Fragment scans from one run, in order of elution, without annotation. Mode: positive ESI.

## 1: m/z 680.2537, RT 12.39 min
s [>33%]:
337.1026, 365.1346
m [8-33%]:
338.1040, 366.1369
w [<8%]:
117.0867, 233.1719, 389.2496, 447.2946, 505.3329, 621.4204

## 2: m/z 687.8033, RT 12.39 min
s [>33%]:
233.1702, 297.2739, 389.2469, 438.2868, 447.2898, 448.2979, 467.3110, 505.3429, 679.4569, 687.8060

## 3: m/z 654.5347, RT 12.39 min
s [>33%]:
337.1035, 338.1057
m [8-33%]:
651.5530, 654.5367
w [<8%]:
183.0945, 309.2753, 343.2204, 369.2384, 371.2637, 652.5571

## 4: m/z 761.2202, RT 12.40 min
s [>33%]:
115.0710, 117.0866, 157.1180, 175.1298, 186.1218, 233.1718, 447.2934, 563.3743, 679.4646, 737.5035

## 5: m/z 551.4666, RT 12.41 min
s [>33%]:
549.4825, 551.4631
m [8-33%]:
91.0438, 118.0776, 133.0982, 147.1135, 193.1135, 365.1902
w [<8%]:
120.0869, 163.1050

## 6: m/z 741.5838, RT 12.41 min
s [>33%]:
741.5856
m [8-33%]:
255.2294, 397.3806, 412.3568, 427.2419, 738.5508, 738.5797, 738.6277, 739.5718, 739.6072

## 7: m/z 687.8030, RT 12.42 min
s [>33%]:
117.0881, 389.2498, 409.2680, 447.2922, 467.3069, 467.8100, 496.3302, 563.3696, 679.4619, 687.8001

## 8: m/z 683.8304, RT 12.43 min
s [>33%]:
117.0873, 175.1299, 186.1217, 233.1725, 291.2134, 389.2503, 447.2905, 505.3351, 563.3728, 679.4684

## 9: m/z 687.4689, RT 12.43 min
s [>33%]:
117.0863, 175.1313, 233.1724, 389.2485, 409.2609, 438.2880, 447.2964, 505.3355, 679.4595, 687.4689

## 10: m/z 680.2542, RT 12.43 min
s [>33%]:
337.1030, 365.1336
m [8-33%]:
338.1053, 366.1365
w [<8%]:
117.0857, 233.1722, 447.2903, 505.3347, 563.3824, 621.4207

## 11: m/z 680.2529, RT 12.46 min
s [>33%]:
337.1032, 365.1346
m [8-33%]:
175.1299, 366.1369, 505.3361, 563.3783
w [<8%]:
117.0876, 338.1049, 447.2906, 621.4220

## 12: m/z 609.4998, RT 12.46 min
s [>33%]:
609.5038
m [8-33%]:
109.0891, 264.2713, 271.2368, 299.1629, 309.2834, 311.2006, 325.2088, 337.1028, 607.5247

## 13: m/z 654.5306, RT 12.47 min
s [>33%]:
337.1013, 338.1060
m [8-33%]:
654.5337
w [<8%]:
283.2553, 309.2708, 317.1687, 339.1113, 651.5521, 652.5491

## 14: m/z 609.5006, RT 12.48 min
s [>33%]:
609.5026
m [8-33%]:
111.0749, 135.0023, 158.9600, 203.0603, 283.2567, 311.1975, 365.1250, 607.4936, 607.5276

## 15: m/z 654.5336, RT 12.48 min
s [>33%]:
337.1018, 338.1053
m [8-33%]:
654.5320
w [<8%]:
129.0541, 309.2727, 317.1619, 339.1072, 369.2449, 651.5579, 652.5627

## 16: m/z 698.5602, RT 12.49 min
s [>33%]:
253.0654, 695.5742, 698.5654
m [8-33%]:
197.0066, 226.9437, 307.2564, 389.2324, 413.3063, 680.6456, 696.5820

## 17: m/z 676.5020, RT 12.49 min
s [>33%]:
337.1028, 365.1332
m [8-33%]:
366.1392
w [<8%]:
117.0870, 175.1306, 226.9528, 338.1072, 447.2903, 607.3768, 663.4536

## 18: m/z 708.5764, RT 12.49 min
s [>33%]:
365.1330
m [8-33%]:
366.1372, 687.1359
w [<8%]:
133.0936, 367.1460, 551.3246, 639.4948, 640.4997, 686.7967, 687.4579

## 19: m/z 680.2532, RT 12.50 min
s [>33%]:
337.1010, 365.1342
m [8-33%]:
233.1723, 366.1373, 447.2907, 495.2654, 505.3347, 551.3304, 607.3882, 663.4515

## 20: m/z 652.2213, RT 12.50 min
s [>33%]:
337.1021
m [8-33%]:
338.1059
w [<8%]:
255.2271, 256.2333, 283.2602, 339.1070

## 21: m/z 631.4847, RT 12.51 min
s [>33%]:
283.2589, 319.1854, 345.2348
m [8-33%]:
127.1580, 148.1166, 209.0714, 281.2421, 284.2694, 347.2145, 629.5009

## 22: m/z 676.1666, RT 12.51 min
s [>33%]:
337.1029, 365.1326
m [8-33%]:
366.1383, 663.4537
w [<8%]:
157.1184, 233.1711, 291.2111, 338.1075, 563.3764, 607.3852

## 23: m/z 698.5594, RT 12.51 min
s [>33%]:
226.9444, 253.0683, 282.2694, 283.2634, 417.2497, 695.5211, 695.5685, 695.9773, 696.5094, 696.5809

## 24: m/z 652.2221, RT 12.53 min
s [>33%]:
337.1016
m [8-33%]:
255.2283, 338.1046
w [<8%]:
256.2332, 339.1090

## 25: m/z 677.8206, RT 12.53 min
s [>33%]:
337.1026, 365.1347, 663.4500
m [8-33%]:
338.1061, 366.1392, 607.3921, 664.4515
w [<8%]:
117.0876, 233.1714, 551.3234

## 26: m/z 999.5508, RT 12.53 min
s [>33%]:
337.1022
m [8-33%]:
338.1065, 685.4331
w [<8%]:
686.4346

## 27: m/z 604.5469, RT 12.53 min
s [>33%]:
255.2283
m [8-33%]:
120.9852, 131.0839, 149.1291, 161.1355, 256.2393, 283.2619, 309.2762, 365.1360, 366.1306

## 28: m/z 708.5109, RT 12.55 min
s [>33%]:
365.1339, 366.1365, 551.3281, 607.3881, 663.4549
m [8-33%]:
495.2645, 552.3311, 608.3934, 687.1307, 687.4777

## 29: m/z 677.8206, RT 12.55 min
s [>33%]:
365.1340, 607.3915, 663.4532
m [8-33%]:
337.1013, 366.1366, 551.3270, 608.3923, 664.4601
w [<8%]:
338.1053, 552.3318

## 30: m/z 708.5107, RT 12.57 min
s [>33%]:
365.1328, 495.2640, 551.3293, 607.3936, 608.3900, 663.4501
m [8-33%]:
366.1349, 496.2633, 552.3330, 664.4568

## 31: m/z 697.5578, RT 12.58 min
s [>33%]:
697.5595
m [8-33%]:
123.0760, 256.2337, 411.2862, 695.5758
w [<8%]:
173.1272, 226.9448, 307.2610, 560.4965, 663.4549

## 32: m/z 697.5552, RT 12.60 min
s [>33%]:
697.5598
m [8-33%]:
256.2361, 695.5372, 695.5634
w [<8%]:
175.1227, 307.2676, 389.2339, 423.2659, 607.3986, 664.4570

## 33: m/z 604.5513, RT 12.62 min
s [>33%]:
255.2295, 365.1306
m [8-33%]:
133.0956, 197.0737, 256.2316, 309.2759, 396.3633
w [<8%]:
99.0758, 249.1863, 601.4924

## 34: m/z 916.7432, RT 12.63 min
s [>33%]:
309.2753
m [8-33%]:
133.0982, 175.1455, 206.1330, 310.2818, 913.6772, 913.7540, 916.7488
w [<8%]:
254.1381, 781.5958

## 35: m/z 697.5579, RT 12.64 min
s [>33%]:
695.5847, 697.5617
m [8-33%]:
158.9631, 159.1213, 261.1837, 307.2623, 308.2709, 383.2157, 385.2253, 411.2849

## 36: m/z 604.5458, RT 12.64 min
s [>33%]:
255.2287
m [8-33%]:
191.0173, 195.0947, 216.9160, 256.2319, 261.1032, 283.2616, 291.1142, 317.2061, 365.1343

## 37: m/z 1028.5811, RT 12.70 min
s [>33%]:
365.1324
m [8-33%]:
366.1398, 1026.7040
w [<8%]:
175.1276, 233.1667, 283.2538, 345.3401, 685.4254, 1025.7051, 1025.7694

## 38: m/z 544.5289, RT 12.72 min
s [>33%]:
283.2599
m [8-33%]:
85.0972, 139.1152, 228.9208, 261.1144, 284.2702, 337.1049, 340.3023
w [<8%]:
179.1239, 256.2295

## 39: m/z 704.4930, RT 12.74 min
s [>33%]:
365.1360
m [8-33%]:
233.1679
w [<8%]:
117.0858, 157.1176, 175.1273, 226.9474, 366.1371, 447.2891, 505.3327, 702.6041

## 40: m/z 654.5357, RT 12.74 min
s [>33%]:
337.1024, 338.1078
m [8-33%]:
317.1703, 654.5368
w [<8%]:
167.1026, 307.2673, 339.1111, 343.2318, 651.5397, 652.5526

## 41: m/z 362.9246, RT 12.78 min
s [>33%]:
105.0307
m [8-33%]:
163.0707
w [<8%]:
90.9727, 158.9540

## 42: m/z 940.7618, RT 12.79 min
s [>33%]:
283.2606, 940.7706
m [8-33%]:
77.0377, 226.9494, 250.1514, 284.2690, 365.1408, 595.4733, 937.6835, 938.6933

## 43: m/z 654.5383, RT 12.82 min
s [>33%]:
337.1025, 338.1065
m [8-33%]:
339.1089, 651.5547, 652.5488
w [<8%]:
158.9655, 307.2573, 317.1700, 371.2504, 654.5304

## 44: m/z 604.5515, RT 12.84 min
s [>33%]:
255.2291
m [8-33%]:
256.2337, 283.2687, 365.1295
w [<8%]:
95.0831, 147.1092, 195.0994, 213.9857, 337.0981, 366.1458

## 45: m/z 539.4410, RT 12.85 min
s [>33%]:
227.1378, 539.4420
m [8-33%]:
228.1395, 337.1023
w [<8%]:
90.9746, 171.9912, 200.9436, 201.1683, 281.2904, 282.2710

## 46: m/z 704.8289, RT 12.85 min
s [>33%]:
365.1355
m [8-33%]:
115.0696, 175.1266, 226.9497, 233.1703, 366.1371, 389.2519, 505.3343, 563.3707
w [<8%]:
679.4662

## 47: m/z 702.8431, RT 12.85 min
s [>33%]:
117.0874, 175.1301, 233.1717, 307.2631, 365.1327, 389.2511, 525.3477, 621.4099, 679.4619
m [8-33%]:
505.3291

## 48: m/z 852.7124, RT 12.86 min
s [>33%]:
283.2592, 337.1006, 539.4401, 540.4329, 852.7050
m [8-33%]:
187.1440, 284.2615, 338.1137, 565.4147, 849.6725

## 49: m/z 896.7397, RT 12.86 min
s [>33%]:
283.2595, 896.7394
m [8-33%]:
284.2636, 413.3848, 617.4738, 729.5226, 761.5834, 893.6544, 893.7015, 894.7205

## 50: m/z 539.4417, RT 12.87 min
s [>33%]:
227.1368, 539.4393
m [8-33%]:
228.1408
w [<8%]:
122.1001, 147.1125, 226.9473, 232.8982, 282.2828, 335.2812, 525.4984

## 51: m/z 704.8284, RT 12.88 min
s [>33%]:
365.1330
m [8-33%]:
117.0863, 175.1314, 366.1360, 438.2827, 505.3308, 679.4559
w [<8%]:
115.0716, 447.2961, 621.4204

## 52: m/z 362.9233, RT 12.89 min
s [>33%]:
105.0294, 163.0726
m [8-33%]:
90.9711, 164.0762
w [<8%]:
105.0611, 137.0838, 158.9541, 163.1535, 268.3013

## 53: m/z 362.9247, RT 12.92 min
s [>33%]:
105.0298
m [8-33%]:
106.0318, 163.0717
w [<8%]:
106.0622, 107.0339, 108.0362, 118.0328, 158.9678, 164.0710, 243.1024

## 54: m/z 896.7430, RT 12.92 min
s [>33%]:
283.2577, 284.2640, 896.7380
m [8-33%]:
95.0828, 226.9507, 415.3393, 603.4227, 831.5686, 893.7261, 894.7237

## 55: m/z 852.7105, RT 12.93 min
s [>33%]:
283.2622, 337.1028
m [8-33%]:
159.1096, 284.2594, 338.1094, 539.4421, 540.4491, 567.4301, 849.6820, 852.7123

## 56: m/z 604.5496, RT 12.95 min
s [>33%]:
255.2283
m [8-33%]:
256.2321, 261.1047, 283.2607, 284.2654, 297.2721, 325.2063, 365.1338, 366.1342, 395.3640

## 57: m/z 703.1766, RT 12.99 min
s [>33%]:
117.0860, 157.1186, 175.1292, 233.1712, 273.1835, 365.1320, 389.2460, 447.2885, 505.3310, 563.3805

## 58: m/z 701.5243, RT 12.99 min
s [>33%]:
115.0719, 117.0870, 157.1184, 175.1290, 186.1203, 233.1732, 389.2480, 505.3295, 621.4100, 679.4574

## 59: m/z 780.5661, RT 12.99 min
s [>33%]:
175.1298
m [8-33%]:
117.0866, 157.1217, 233.1731, 273.1836, 349.2549, 447.2886, 496.3229, 505.3337, 563.3763

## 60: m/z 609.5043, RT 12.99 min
s [>33%]:
609.5100
m [8-33%]:
90.9707, 257.2344, 607.4706, 607.5207
w [<8%]:
111.1139, 158.9611, 256.2450, 281.3126, 337.1002

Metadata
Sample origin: Homo sapiens
Mass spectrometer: maXis
Study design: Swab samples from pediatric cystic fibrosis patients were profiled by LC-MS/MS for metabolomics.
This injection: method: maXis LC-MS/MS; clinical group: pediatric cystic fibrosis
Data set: Pediatric CF samples
